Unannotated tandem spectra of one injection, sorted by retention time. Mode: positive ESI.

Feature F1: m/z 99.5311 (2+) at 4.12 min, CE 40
intense, > 25 %	56.9651 / 67.5100 / 76.5151 / 79.0179 / 88.0232
moderate, 5–25 %	58.5047 / 72.0446 / 77.0127 / 85.5206 / 97.0078
faint, ≤ 5 %	71.0492 / 78.9971 / 83.0128 / 97.0286

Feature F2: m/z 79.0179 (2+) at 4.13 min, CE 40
intense, > 25 %	56.9651 / 67.5100 / 76.5151
moderate, 5–25 %	58.5048 / 85.5206
faint, ≤ 5 %	74.9755 / 77.0170 / 79.0177 / 88.0230 / 97.0078

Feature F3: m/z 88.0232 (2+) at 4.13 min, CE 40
intense, > 25 %	56.9651 / 67.5100 / 76.5152
moderate, 5–25 %	58.5048 / 79.0179 / 85.5205 / 88.0233
faint, ≤ 5 %	60.0447 / 70.0652 / 74.9756 / 77.0129 / 97.0286

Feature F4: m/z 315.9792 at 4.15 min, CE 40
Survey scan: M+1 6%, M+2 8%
intense, > 25 %	56.9651 / 57.0033 / 113.0522 / 184.9366 / 201.0069 / 217.9353 / 231.7844 / 282.9804 / 293.9928

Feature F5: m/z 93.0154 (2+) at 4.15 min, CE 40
intense, > 25 %	56.9651 / 60.9580 / 69.5066 / 78.5116 / 84.9598
moderate, 5–25 %	57.0339 / 60.5017 / 75.0262 / 87.5170 / 90.0192 / 91.0103 / 102.9696
faint, ≤ 5 %	76.5147 / 171.7648

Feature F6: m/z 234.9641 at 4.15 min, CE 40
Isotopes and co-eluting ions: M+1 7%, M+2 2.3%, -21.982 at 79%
intense, > 25 %	84.9600 / 132.1586 / 146.1775 / 203.0113

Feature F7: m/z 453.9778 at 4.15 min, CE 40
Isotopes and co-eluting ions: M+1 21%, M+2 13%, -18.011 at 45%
intense, > 25 %	86.8837 / 94.9231 / 201.0071 / 394.3088

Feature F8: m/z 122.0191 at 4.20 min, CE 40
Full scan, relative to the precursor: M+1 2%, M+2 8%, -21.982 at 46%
intense, > 25 %	84.9597 / 122.0192
moderate, 5–25 %	56.9651 / 61.0399 / 97.0078 / 102.9704 / 105.0032
faint, ≤ 5 %	78.9968 / 79.0543 / 85.9631 / 86.9925 / 95.0492 / 99.0036

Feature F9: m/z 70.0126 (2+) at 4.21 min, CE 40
intense, > 25 %	56.9651 / 67.5100 / 76.5151
moderate, 5–25 %	85.5204
faint, ≤ 5 %	58.5049 / 67.1159 / 71.7512 / 74.4352 / 92.0768 / 95.0114

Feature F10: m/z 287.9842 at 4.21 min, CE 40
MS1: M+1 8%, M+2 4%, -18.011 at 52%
intense, > 25 %	56.9651 / 182.9955 / 201.0066 / 219.0180 / 282.9794
moderate, 5–25 %	109.0286 / 185.0123 / 203.0226 / 264.9682

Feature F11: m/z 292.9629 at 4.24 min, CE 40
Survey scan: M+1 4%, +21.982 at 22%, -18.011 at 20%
intense, > 25 %	56.9650 / 84.9596 / 201.0069
moderate, 5–25 %	78.9969 / 100.1145 / 122.1371

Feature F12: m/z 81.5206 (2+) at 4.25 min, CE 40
intense, > 25 %	56.9651 / 67.5101 / 76.5151
moderate, 5–25 %	60.9581 / 69.5065 / 78.5117 / 85.5204
faint, ≤ 5 %	53.0390 / 58.5048 / 74.9756 / 79.0543 / 87.5169 / 88.0230 / 97.0077

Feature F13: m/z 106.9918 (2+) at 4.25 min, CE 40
intense, > 25 %	88.9526 / 97.0076
moderate, 5–25 %	56.9651 / 60.9580 / 78.9970 / 79.0543 / 125.0114
faint, ≤ 5 %	71.9292 / 80.0496 / 81.0335 / 86.5376 / 88.9905 / 124.9733 / 125.9610

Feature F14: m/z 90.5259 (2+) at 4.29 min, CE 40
intense, > 25 %	56.9651 / 67.5100 / 76.5151
moderate, 5–25 %	58.5048 / 79.0179 / 85.5206 / 88.0232
faint, ≤ 5 %	60.9580 / 68.0118 / 74.9754 / 77.0170 / 97.0286

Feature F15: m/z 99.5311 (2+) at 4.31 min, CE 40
intense, > 25 %	56.9651 / 67.5101 / 76.5151 / 79.0178 / 88.0232
moderate, 5–25 %	58.5049 / 72.0443 / 77.0127 / 85.5204 / 97.0077
faint, ≤ 5 %	71.0492 / 78.9970 / 88.5250 / 97.0286

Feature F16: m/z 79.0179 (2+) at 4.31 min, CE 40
intense, > 25 %	56.9651 / 67.5100 / 76.5152
moderate, 5–25 %	58.5049 / 85.5205
faint, ≤ 5 %	74.9752 / 79.0179 / 88.0231 / 97.0078

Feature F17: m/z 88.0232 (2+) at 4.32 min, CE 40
intense, > 25 %	56.9651 / 67.5100 / 76.5152
moderate, 5–25 %	58.5048 / 79.0178 / 85.5205 / 88.0231
faint, ≤ 5 %	60.0447 / 70.0652 / 74.9754 / 77.0127 / 77.0170 / 86.0180

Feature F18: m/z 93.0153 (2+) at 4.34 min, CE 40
intense, > 25 %	56.9651 / 60.9580 / 69.5067 / 78.5116 / 84.9594
moderate, 5–25 %	57.0337 / 75.0262 / 76.5151 / 87.5173 / 90.0196 / 102.9704
faint, ≤ 5 %	58.0292 / 68.9715 / 104.3488

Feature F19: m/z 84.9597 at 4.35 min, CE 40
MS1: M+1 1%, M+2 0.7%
intense, > 25 %	56.9651 / 84.9597
moderate, 5–25 %	71.9520
faint, ≤ 5 %	56.0498 / 57.0337 / 57.0702 / 68.0244 / 74.9754

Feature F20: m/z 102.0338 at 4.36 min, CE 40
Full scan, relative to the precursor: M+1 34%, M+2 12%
intense, > 25 %	56.9651 / 84.9597
moderate, 5–25 %	60.0447 / 88.0231
faint, ≤ 5 %	55.0546 / 57.0337 / 59.0494 / 60.9580 / 61.0398 / 71.9520 / 74.0600 / 79.0179 / 85.0285 / 97.0077

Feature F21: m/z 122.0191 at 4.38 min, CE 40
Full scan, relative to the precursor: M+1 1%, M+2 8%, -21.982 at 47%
intense, > 25 %	84.9597 / 102.9703 / 122.0191
moderate, 5–25 %	56.9651 / 61.0398 / 97.0077 / 105.0032
faint, ≤ 5 %	78.9970 / 85.9630 / 86.9928 / 88.0231 / 95.0491 / 99.0032

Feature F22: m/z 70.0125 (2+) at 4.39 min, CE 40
intense, > 25 %	56.9651 / 67.5100 / 76.5151
faint, ≤ 5 %	55.7872 / 58.5049 / 85.5201 / 90.9980 / 101.8621 / 115.1648

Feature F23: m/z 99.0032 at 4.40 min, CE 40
intense, > 25 %	56.9651 / 88.0232 / 97.0077
moderate, 5–25 %	79.0178 / 99.0032
faint, ≤ 5 %	58.0289 / 60.9867 / 70.0127 / 71.0492 / 72.0443 / 77.0126 / 78.9972 / 97.0286

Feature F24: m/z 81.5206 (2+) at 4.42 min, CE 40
intense, > 25 %	56.9651 / 67.5100 / 76.5151
moderate, 5–25 %	58.5048 / 60.9580 / 69.5065 / 78.5118 / 85.5206
faint, ≤ 5 %	53.0390 / 74.9754 / 79.0543 / 88.0231 / 97.0078 / 102.8350

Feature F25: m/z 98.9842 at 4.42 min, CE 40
intense, > 25 %	56.9651 / 79.0179 / 88.0232 / 98.9841
moderate, 5–25 %	78.9971 / 97.0077
faint, ≤ 5 %	58.0290 / 60.9869 / 70.0127 / 71.0491 / 72.0444 / 74.9757 / 97.0283

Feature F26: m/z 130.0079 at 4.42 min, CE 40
intense, > 25 %	56.9652 / 84.9598 / 97.0077 / 102.9702
moderate, 5–25 %	88.9525 / 120.9805
faint, ≤ 5 %	55.0544 / 74.0234 / 85.0285 / 102.0218 / 107.0008 / 120.0239 / 120.0321 / 125.9609

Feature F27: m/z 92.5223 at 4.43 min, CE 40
intense, > 25 %	56.9651 / 60.9581 / 84.9596
moderate, 5–25 %	58.9610 / 75.0260 / 90.0196
faint, ≤ 5 %	57.0337 / 64.9550 / 81.0002

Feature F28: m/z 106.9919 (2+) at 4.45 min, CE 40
intense, > 25 %	88.9525 / 97.0078
moderate, 5–25 %	56.9651 / 60.9580 / 78.9973 / 79.0542 / 125.0115
faint, ≤ 5 %	68.9521 / 124.0154 / 208.4731

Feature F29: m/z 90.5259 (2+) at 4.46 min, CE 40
intense, > 25 %	56.9651 / 67.5100 / 76.5152
moderate, 5–25 %	58.5049 / 79.0179 / 85.5206 / 88.0231
faint, ≤ 5 %	68.0116 / 72.9370 / 74.9755 / 97.0285

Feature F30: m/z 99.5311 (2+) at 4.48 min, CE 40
intense, > 25 %	56.9651 / 67.5100 / 76.5151 / 79.0179 / 88.0232
moderate, 5–25 %	58.5049 / 72.0445 / 85.5206 / 97.0077
faint, ≤ 5 %	60.9869 / 71.0492 / 77.0127 / 78.9970 / 97.0285

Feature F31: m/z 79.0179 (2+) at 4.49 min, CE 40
intense, > 25 %	56.9651 / 67.5100 / 76.5151
moderate, 5–25 %	85.5204
faint, ≤ 5 %	56.0020 / 58.5048 / 74.9754 / 79.0177 / 88.0232 / 97.0077

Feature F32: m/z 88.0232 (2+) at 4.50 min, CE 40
intense, > 25 %	56.9651 / 67.5100 / 76.5152
moderate, 5–25 %	58.5048 / 79.0178 / 85.5205 / 88.0232
faint, ≤ 5 %	60.0447 / 68.0116 / 70.0652 / 74.9756 / 77.0129

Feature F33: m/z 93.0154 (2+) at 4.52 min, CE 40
intense, > 25 %	56.9651 / 60.9580 / 69.5066 / 78.5116 / 84.9598
moderate, 5–25 %	57.0338 / 75.0262 / 78.0134 / 81.0002 / 81.0148 / 90.0195 / 91.0103 / 102.9705
faint, ≤ 5 %	60.5020

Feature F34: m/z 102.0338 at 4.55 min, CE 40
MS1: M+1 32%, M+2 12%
intense, > 25 %	56.9651 / 84.9597
moderate, 5–25 %	60.0448 / 88.0232
faint, ≤ 5 %	55.0546 / 57.0338 / 60.9580 / 61.0398 / 71.9522 / 79.0179 / 85.0285 / 97.0076

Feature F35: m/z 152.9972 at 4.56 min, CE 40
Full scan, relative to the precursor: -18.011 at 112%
intense, > 25 %	97.0077 / 125.0023
moderate, 5–25 %	55.9347 / 72.9370 / 88.9524
faint, ≤ 5 %	56.9652 / 60.9580 / 78.0459 / 78.9972 / 90.9476 / 95.9953 / 106.9921 / 107.0005 / 135.9455

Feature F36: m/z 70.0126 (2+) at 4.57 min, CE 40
intense, > 25 %	56.9651 / 67.5100 / 76.5151
faint, ≤ 5 %	58.5047 / 61.4419 / 85.2673 / 85.5207 / 89.3545 / 97.9871 / 117.5329 / 117.7459 / 119.5658

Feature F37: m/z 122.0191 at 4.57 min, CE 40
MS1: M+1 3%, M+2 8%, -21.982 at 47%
intense, > 25 %	84.9597 / 122.0192
moderate, 5–25 %	56.9651 / 61.0399 / 97.0078 / 102.9704 / 105.0032
faint, ≤ 5 %	78.9970 / 85.9631 / 95.0491 / 99.0032 / 105.0332

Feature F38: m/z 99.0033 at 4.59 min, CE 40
intense, > 25 %	56.9651 / 97.0077
moderate, 5–25 %	78.9970 / 79.0180 / 88.0231 / 99.0032
faint, ≤ 5 %	60.9867 / 70.0126 / 71.0492 / 71.0605 / 72.0443 / 74.9754 / 77.0129 / 97.0285

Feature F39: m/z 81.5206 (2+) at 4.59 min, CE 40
intense, > 25 %	56.9651 / 67.5100 / 76.5153
moderate, 5–25 %	58.5049 / 60.9580 / 69.5067 / 78.5116 / 85.5205
faint, ≤ 5 %	74.9754 / 79.0546 / 87.5167 / 88.0231 / 97.0074

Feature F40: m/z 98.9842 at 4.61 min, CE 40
intense, > 25 %	56.9651 / 79.0179 / 88.0232 / 97.0077 / 98.9841
faint, ≤ 5 %	60.9867 / 70.0124 / 71.0492 / 72.0443 / 77.0128 / 78.9970 / 97.0285

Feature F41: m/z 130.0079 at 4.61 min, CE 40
intense, > 25 %	56.9652 / 84.9598 / 97.0077 / 102.9704
moderate, 5–25 %	88.9525 / 120.9804
faint, ≤ 5 %	55.0546 / 69.0337 / 71.9292 / 78.9970 / 83.0490 / 85.0284 / 106.9631 / 125.9610

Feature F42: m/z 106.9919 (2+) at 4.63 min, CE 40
intense, > 25 %	88.9527 / 97.0077
moderate, 5–25 %	56.9651 / 60.9580 / 78.9970 / 79.0543 / 88.9902 / 125.0116
faint, ≤ 5 %	64.6203 / 71.9290 / 95.0495 / 116.5355 / 124.0143 / 125.9611

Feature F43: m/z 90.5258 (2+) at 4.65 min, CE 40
intense, > 25 %	56.9651 / 67.5100 / 76.5152
moderate, 5–25 %	58.5048 / 79.0179 / 85.5206 / 88.0231
faint, ≤ 5 %	60.9580 / 68.0116 / 74.9754 / 77.0170

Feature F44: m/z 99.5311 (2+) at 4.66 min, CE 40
intense, > 25 %	56.9651 / 67.5100 / 76.5151 / 88.0232
moderate, 5–25 %	58.5049 / 72.0443 / 79.0178 / 85.5204 / 97.0077 / 97.0285
faint, ≤ 5 %	71.0492 / 77.0126 / 78.9970 / 83.0125

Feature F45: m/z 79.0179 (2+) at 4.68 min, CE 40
intense, > 25 %	56.9651 / 67.5100 / 76.5152
moderate, 5–25 %	58.5048 / 85.5206
faint, ≤ 5 %	74.9754 / 77.0171 / 79.0178 / 88.0231 / 97.0078

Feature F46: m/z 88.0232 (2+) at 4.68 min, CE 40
intense, > 25 %	56.9651 / 67.5100 / 76.5152
moderate, 5–25 %	58.5048 / 79.0179 / 85.5205 / 88.0231
faint, ≤ 5 %	60.0447 / 70.0652 / 74.9754 / 77.0131 / 86.0183

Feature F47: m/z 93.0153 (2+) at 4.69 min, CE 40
intense, > 25 %	56.9651 / 60.9580 / 69.5066 / 78.5118 / 84.9595
moderate, 5–25 %	65.9960 / 75.0262 / 76.5151 / 87.5170 / 90.0195 / 91.0099 / 102.9701 / 132.9907
faint, ≤ 5 %	52.1254

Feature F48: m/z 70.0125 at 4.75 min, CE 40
intense, > 25 %	56.9651 / 67.5100
faint, ≤ 5 %	58.5048

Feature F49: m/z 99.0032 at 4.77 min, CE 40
intense, > 25 %	56.9651 / 88.0231 / 97.0077
moderate, 5–25 %	78.9970 / 79.0179 / 99.0031
faint, ≤ 5 %	60.0448 / 60.9867 / 70.0124 / 71.0492 / 72.0443 / 74.9754 / 77.0129 / 97.0285

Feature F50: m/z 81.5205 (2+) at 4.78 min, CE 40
intense, > 25 %	56.9651 / 67.5101 / 76.5151
moderate, 5–25 %	60.9580 / 69.5068 / 78.5117 / 85.5204
faint, ≤ 5 %	53.0390 / 58.5048 / 74.9754 / 77.0172

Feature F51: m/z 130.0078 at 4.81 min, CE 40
intense, > 25 %	84.9597 / 97.0077 / 102.9704
moderate, 5–25 %	56.9651 / 88.9527 / 120.0235 / 120.9806
faint, ≤ 5 %	55.0546 / 78.9970 / 83.0492 / 85.0285 / 102.0219 / 107.0009 / 125.9608

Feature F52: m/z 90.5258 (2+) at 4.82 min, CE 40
intense, > 25 %	56.9651 / 67.5100 / 76.5151
moderate, 5–25 %	58.5049 / 79.0178 / 85.5204 / 88.0232
faint, ≤ 5 %	56.0020 / 60.9580 / 68.0118 / 74.9755 / 77.0170 / 97.0286

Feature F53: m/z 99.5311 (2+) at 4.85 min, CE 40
intense, > 25 %	56.9651 / 67.5100 / 76.5151 / 79.0177 / 88.0231
moderate, 5–25 %	56.0497 / 58.5048 / 72.0444 / 85.5205 / 97.0078 / 97.0285
faint, ≤ 5 %	77.0170 / 78.9971 / 86.0180

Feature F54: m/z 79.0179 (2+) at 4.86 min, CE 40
intense, > 25 %	56.9651 / 67.5100 / 76.5151
moderate, 5–25 %	85.5204
faint, ≤ 5 %	58.5048 / 68.0116 / 74.9754 / 77.0170 / 79.0175 / 88.0234 / 97.0075

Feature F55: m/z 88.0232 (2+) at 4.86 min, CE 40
intense, > 25 %	56.9651 / 67.5100 / 76.5152
moderate, 5–25 %	58.5048 / 79.0179 / 85.5206 / 88.0231
faint, ≤ 5 %	70.0652 / 74.9756 / 77.0129

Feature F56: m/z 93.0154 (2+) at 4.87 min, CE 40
intense, > 25 %	56.9651 / 60.9580 / 69.5065 / 78.5117 / 84.9597
moderate, 5–25 %	57.0337 / 75.0262 / 76.5151 / 81.0142 / 87.5170 / 90.0199 / 91.0106 / 102.9701 / 120.9807

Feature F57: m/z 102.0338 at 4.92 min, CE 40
intense, > 25 %	56.9651 / 84.9597
moderate, 5–25 %	88.0231
faint, ≤ 5 %	55.0546 / 57.0339 / 60.0448 / 60.9580 / 61.0398 / 71.9520 / 74.9754 / 79.0178 / 85.0285 / 91.0102 / 97.0077

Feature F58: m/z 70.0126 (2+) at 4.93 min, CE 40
intense, > 25 %	56.9651 / 67.5101 / 76.5153
moderate, 5–25 %	58.5050
faint, ≤ 5 %	53.5144 / 67.0533 / 71.6091 / 85.5203 / 109.7719 / 128.6310

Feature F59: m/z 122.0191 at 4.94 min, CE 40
intense, > 25 %	84.9598 / 102.9702 / 122.0192
moderate, 5–25 %	56.9651 / 61.0399 / 97.0077 / 105.0034
faint, ≤ 5 %	78.9970 / 85.9631 / 86.9925 / 95.0492 / 99.0032

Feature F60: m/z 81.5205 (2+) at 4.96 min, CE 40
intense, > 25 %	56.9651 / 67.5100 / 76.5151
moderate, 5–25 %	58.5048 / 60.9580 / 69.5068 / 78.5117 / 85.5205
faint, ≤ 5 %	74.9754 / 79.0179 / 79.0543 / 87.5171 / 97.0077 / 108.7209

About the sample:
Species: Canis lupus familiaris
Mass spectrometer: Thermo Q Exactive Orbitrap
Sample: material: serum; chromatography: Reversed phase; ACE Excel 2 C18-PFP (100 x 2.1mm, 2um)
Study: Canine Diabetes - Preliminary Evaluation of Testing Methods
